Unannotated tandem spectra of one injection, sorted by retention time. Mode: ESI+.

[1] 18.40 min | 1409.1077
strong (>30%): 703.603 706.533 889.568
medium (5-30%): 702.972 720.559

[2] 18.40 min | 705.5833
strong (>30%): 184.074
medium (5-30%): 185.078 186.079

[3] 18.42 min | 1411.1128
strong (>30%): 704.619 705.604 706.602 707.590 708.571 889.690 890.653 891.716
medium (5-30%): 703.660 721.805 722.600 888.955

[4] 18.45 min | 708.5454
strong (>30%): 184.074
medium (5-30%): 185.077 186.078

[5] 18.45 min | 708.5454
strong (>30%): 184.020
medium (5-30%): 185.038 186.052

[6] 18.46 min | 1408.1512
strong (>30%): 703.671 704.712 705.651 886.636 887.655 888.756
medium (5-30%): 686.557 687.738 702.889

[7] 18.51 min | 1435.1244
strong (>30%): 703.655 732.567 915.596
medium (5-30%): 702.978 746.662

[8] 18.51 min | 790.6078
strong (>30%): 184.074
medium (5-30%): 262.254 649.520
weak (<5%): 605.545

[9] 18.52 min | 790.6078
strong (>30%): 591.569 605.619 649.578 732.574
medium (5-30%): 184.064 603.614 604.822 610.633 628.780

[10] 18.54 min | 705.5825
strong (>30%): 184.074
medium (5-30%): 185.077 186.078

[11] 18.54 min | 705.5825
strong (>30%): 184.072
medium (5-30%): 185.101 186.090 687.660

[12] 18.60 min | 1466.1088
strong (>30%): 732.566 733.584 734.552
medium (5-30%): 746.609 747.656 748.600 916.683
weak (<5%): 1407.116

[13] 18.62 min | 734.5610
strong (>30%): 184.034 185.043
medium (5-30%): 186.043

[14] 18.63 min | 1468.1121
strong (>30%): 184.074
medium (5-30%): 185.077 186.078
weak (<5%): 125.000

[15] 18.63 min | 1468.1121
strong (>30%): 732.638 733.667 734.646 735.660
medium (5-30%): 736.643 747.722 748.706 749.718 917.844 918.979 1409.141
weak (<5%): 746.520

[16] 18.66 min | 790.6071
strong (>30%): 732.628
medium (5-30%): 184.080 605.589 649.671 731.416

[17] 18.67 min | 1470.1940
strong (>30%): 732.523 738.557 915.615
medium (5-30%): 746.517 914.958

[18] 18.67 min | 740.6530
strong (>30%): 184.074
medium (5-30%): 185.078 186.078

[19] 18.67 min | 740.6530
strong (>30%): 184.016 185.032
medium (5-30%): 186.079 599.553 722.748
weak (<5%): 721.930

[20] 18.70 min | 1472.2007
strong (>30%): 732.582 733.542 734.563 738.648 739.693 740.665 915.591 916.642 917.616
medium (5-30%): 747.553 748.650 914.594
weak (<5%): 746.721

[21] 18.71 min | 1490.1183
strong (>30%): 732.621 758.553
medium (5-30%): 731.945 746.593 772.594 915.534 941.567 1431.056

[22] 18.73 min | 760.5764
strong (>30%): 184.074
medium (5-30%): 185.078 186.078 577.566 701.558

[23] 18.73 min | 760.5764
strong (>30%): 184.069 701.561
medium (5-30%): 185.069
weak (<5%): 577.667

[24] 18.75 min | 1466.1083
strong (>30%): 732.537 733.582 734.570
medium (5-30%): 746.639 747.589 748.591 916.716 1407.025
weak (<5%): 917.659

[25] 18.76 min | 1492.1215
strong (>30%): 732.572 733.601 734.596 758.634 759.579 760.632
medium (5-30%): 746.650 747.644 748.652 772.625 773.631 774.676 942.635 1433.239
weak (<5%): 915.691 916.676

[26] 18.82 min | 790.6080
strong (>30%): 649.578
medium (5-30%): 184.029 591.631 605.632 731.727 732.705
weak (<5%): 730.684

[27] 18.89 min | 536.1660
strong (>30%): 149.045 281.052 299.062 415.038
medium (5-30%): 167.056 221.085 223.064 239.096 344.977 359.029
weak (<5%): 91.058 341.018

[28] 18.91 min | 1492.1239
strong (>30%): 732.599 733.610 734.627 758.625 759.634 760.621
medium (5-30%): 746.533 747.654 748.700 772.622 773.672 774.663 916.704 917.687 942.686 943.792 1433.214
weak (<5%): 1432.370

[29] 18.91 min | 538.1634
strong (>30%): 149.045 167.056 283.049 299.063 300.063 301.060 346.975 417.036
medium (5-30%): 91.058 150.045 151.042 221.085 223.064 281.052 282.052 344.977 345.978 361.027

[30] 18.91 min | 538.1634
strong (>30%): 505.193 521.107
medium (5-30%): 281.121 282.093 283.083 504.423
weak (<5%): 519.470

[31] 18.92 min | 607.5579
strong (>30%): 265.283 266.304 267.301
medium (5-30%): 135.089 136.099 137.081 149.141 151.125 163.129 165.140 247.273 248.255 268.296 321.339 322.320 532.625 533.617 550.592

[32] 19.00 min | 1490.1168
strong (>30%): 732.524 758.566
medium (5-30%): 746.526 772.579 941.631 1431.144
weak (<5%): 915.706

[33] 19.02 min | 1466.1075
strong (>30%): 732.662 733.637 734.630
medium (5-30%): 731.935 746.756 747.639 748.641 916.746
weak (<5%): 917.686 1407.289

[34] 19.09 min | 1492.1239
strong (>30%): 732.549 733.609 734.609 758.621 759.604 760.667
medium (5-30%): 746.608 747.618 748.673 772.645 773.582 774.652 1433.180
weak (<5%): 757.930 916.619 942.829

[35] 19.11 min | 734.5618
strong (>30%): 184.027
medium (5-30%): 185.009 185.996

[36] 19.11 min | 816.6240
strong (>30%): 184.074 631.566
medium (5-30%): 95.085 109.100 193.089 265.253 293.285 339.291 437.948 479.473 504.344 607.827 671.810 674.527 734.472 773.810 785.723 807.730

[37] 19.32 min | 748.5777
strong (>30%): 184.029 390.243
medium (5-30%): 185.007 186.007 359.223 624.479 690.488 730.560

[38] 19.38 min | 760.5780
strong (>30%): 184.074
medium (5-30%): 185.077 186.078

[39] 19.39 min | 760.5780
strong (>30%): 184.020
medium (5-30%): 185.028 186.039

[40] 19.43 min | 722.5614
strong (>30%): 184.074
medium (5-30%): 185.077 186.078
weak (<5%): 722.559

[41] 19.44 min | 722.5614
strong (>30%): 184.045 185.061
medium (5-30%): 186.090 598.639

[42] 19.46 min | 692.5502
strong (>30%): 184.074
medium (5-30%): 185.077 186.078
weak (<5%): 692.555

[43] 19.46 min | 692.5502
strong (>30%): 184.071
medium (5-30%): 185.092 186.075

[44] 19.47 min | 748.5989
strong (>30%): 184.074
medium (5-30%): 185.077 186.078

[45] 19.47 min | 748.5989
strong (>30%): 184.058 364.259 390.280
medium (5-30%): 185.044 186.081 359.244 385.271 388.224 624.575 690.617 730.564

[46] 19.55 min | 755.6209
strong (>30%): 184.066
medium (5-30%): 185.073 186.090 696.526

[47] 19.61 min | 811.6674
strong (>30%): 184.072 753.787
medium (5-30%): 185.120 208.010 511.708 528.472 605.749 714.744 725.605 753.081 794.619
weak (<5%): 724.428 793.666

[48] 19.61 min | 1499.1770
strong (>30%): 746.617 753.679
medium (5-30%): 752.691 760.681 767.706 929.680 936.691 1440.217

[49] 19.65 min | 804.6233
strong (>30%): 184.074 605.552
medium (5-30%): 95.086 157.166 224.979 441.232 619.563 663.538
weak (<5%): 102.055 103.973 132.054 320.861

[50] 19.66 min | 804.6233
strong (>30%): 605.611 746.572
medium (5-30%): 619.634 663.685

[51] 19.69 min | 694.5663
strong (>30%): 184.074
medium (5-30%): 185.077 186.078

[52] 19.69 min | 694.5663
strong (>30%): 184.047 185.075
medium (5-30%): 186.073

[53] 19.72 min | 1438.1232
strong (>30%): 692.572 746.544
medium (5-30%): 706.634 760.554 929.613

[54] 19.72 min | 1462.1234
strong (>30%): 716.553 746.572
medium (5-30%): 730.647 760.631 929.784 1403.184
weak (<5%): 899.689

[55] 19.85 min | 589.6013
strong (>30%): 513.676 531.539
medium (5-30%): 135.165 173.204 251.275 265.312 279.254 307.241 321.285 327.337 338.357 339.366 501.591 530.425 532.444 533.499 547.589 589.607

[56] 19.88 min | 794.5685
strong (>30%): 735.518 736.145
medium (5-30%): 184.113 611.625

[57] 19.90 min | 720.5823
strong (>30%): 184.074
medium (5-30%): 185.077 186.078

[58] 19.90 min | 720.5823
strong (>30%): 184.027 185.028
medium (5-30%): 186.039 677.439

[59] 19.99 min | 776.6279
strong (>30%): 386.301 390.299 391.308 392.296
medium (5-30%): 385.324 387.302 635.631 758.551
weak (<5%): 591.656

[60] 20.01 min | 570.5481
strong (>30%): 225.193 272.325
medium (5-30%): 121.074 135.054 254.309 328.381 496.594
weak (<5%): 123.080 137.168

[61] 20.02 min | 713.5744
strong (>30%): 572.555
medium (5-30%): 570.549 571.551

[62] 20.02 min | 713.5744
strong (>30%): 572.552
medium (5-30%): 570.578 571.603

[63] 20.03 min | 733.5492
strong (>30%): 120.966 164.009 184.074 570.549 592.531
medium (5-30%): 448.283 690.508
weak (<5%): 145.998 401.208 733.551

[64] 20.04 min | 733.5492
strong (>30%): 592.614 690.615
medium (5-30%): 164.027 570.616 689.997
weak (<5%): 184.089 610.617

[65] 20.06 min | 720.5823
strong (>30%): 184.074
medium (5-30%): 185.077 186.078

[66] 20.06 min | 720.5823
strong (>30%): 184.078 185.084
medium (5-30%): 186.100

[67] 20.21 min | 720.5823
strong (>30%): 184.074
medium (5-30%): 185.077 186.078

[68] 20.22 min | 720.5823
strong (>30%): 184.012
medium (5-30%): 185.018 186.016

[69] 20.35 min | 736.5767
strong (>30%): 184.074
medium (5-30%): 185.077 186.078

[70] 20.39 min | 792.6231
strong (>30%): 607.589 651.506 734.572
medium (5-30%): 184.029 606.722 733.593 774.673
weak (<5%): 605.664 612.647 732.937

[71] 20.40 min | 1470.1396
strong (>30%): 734.586 735.599 736.581
medium (5-30%): 748.582 749.636 750.629 918.671 1411.273
weak (<5%): 919.722

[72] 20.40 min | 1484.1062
strong (>30%): 740.405 749.640 750.628 842.789 984.306 1112.418 1424.541 1425.293
medium (5-30%): 562.507 737.541 742.462 745.789 748.601 757.859 763.693 1116.960

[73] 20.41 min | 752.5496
strong (>30%): 364.266 365.258 366.288 387.268 388.296 389.291 391.239 734.552
medium (5-30%): 361.289 362.261 363.341 390.255 392.359 611.500 693.600 709.498

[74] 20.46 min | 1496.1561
strong (>30%): 734.606 735.647 736.671 760.665 761.665 762.641
medium (5-30%): 748.721 749.661 750.769 774.644 775.692 776.694 918.728 944.675 1437.211

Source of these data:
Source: Homo sapiens
Mass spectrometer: LTQ Orbitrap Velos
Study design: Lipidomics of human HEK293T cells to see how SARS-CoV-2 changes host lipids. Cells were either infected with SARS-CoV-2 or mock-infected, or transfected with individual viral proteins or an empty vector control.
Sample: treatment: viral protein orf9b plasmid; time: 48 h; strain: HEK293T; material: cells
Study: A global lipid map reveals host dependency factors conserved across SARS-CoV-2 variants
